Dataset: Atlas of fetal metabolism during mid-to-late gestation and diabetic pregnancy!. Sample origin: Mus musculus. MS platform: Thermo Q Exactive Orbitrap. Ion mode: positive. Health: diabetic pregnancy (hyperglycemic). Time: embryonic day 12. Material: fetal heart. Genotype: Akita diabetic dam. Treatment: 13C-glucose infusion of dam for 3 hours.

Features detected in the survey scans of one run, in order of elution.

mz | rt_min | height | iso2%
306.9015 | 17.87 | 6.7e3 | -
328.8832 | 17.87 | 6.5e3 | -
306.9141 | 17.87 | 5.6e3 | -
304.9252 | 17.87 | 4.9e3 | -
226.9359 | 17.92 | 6.6e4 | 12
484.8940 | 17.92 | 6.1e4 | -
292.9073 | 17.92 | 5.1e4 | -
308.8847 | 17.92 | 3.6e4 | -
226.9038 | 17.92 | 3.2e4 | -
358.8789 | 17.92 | 3.0e4 | -
362.0220 | 17.92 | 2.3e4 | -
398.8717 | 17.92 | 2.1e4 | -
266.8962 | 17.92 | 2.1e4 | -
414.8487 | 17.92 | 1.8e4 | -
402.0146 | 17.92 | 1.7e4 | -
424.0223 | 17.92 | 1.6e4 | -
312.8913 | 17.92 | 8.9e3 | -
270.8934 | 17.92 | 8.2e3 | -
310.9115 | 17.92 | 7.8e3 | -
334.8729 | 17.92 | 7.6e3 | -
352.8745 | 17.92 | 6.3e3 | -
312.9064 | 17.98 | 3.2e4 | -
374.8562 | 17.98 | 2.4e4 | -
464.8433 | 17.98 | 2.3e4 | -
378.8782 | 17.98 | 2.1e4 | -
356.8962 | 17.98 | 1.9e4 | -
530.8122 | 17.98 | 1.4e4 | -
286.9275 | 17.98 | 1.4e4 | -
546.7914 | 17.98 | 1.1e4 | -
570.8073 | 17.98 | 9.1e3 | -
440.8781 | 17.98 | 8.7e3 | -
290.8834 | 17.98 | 8.6e3 | -
480.8199 | 17.98 | 7.5e3 | -
418.8450 | 17.98 | 7.3e3 | -
187.1074 | 17.98 | 5.0e3 | -
444.8499 | 18.04 | 1.5e4 | -
163.0290 | 18.04 | 9.7e3 | -
162.0450 | 18.04 | 5.7e3 | -
118.0904 | 18.09 | 9.0e3 | -
81.0175 | 18.09 | 7.9e3 | -
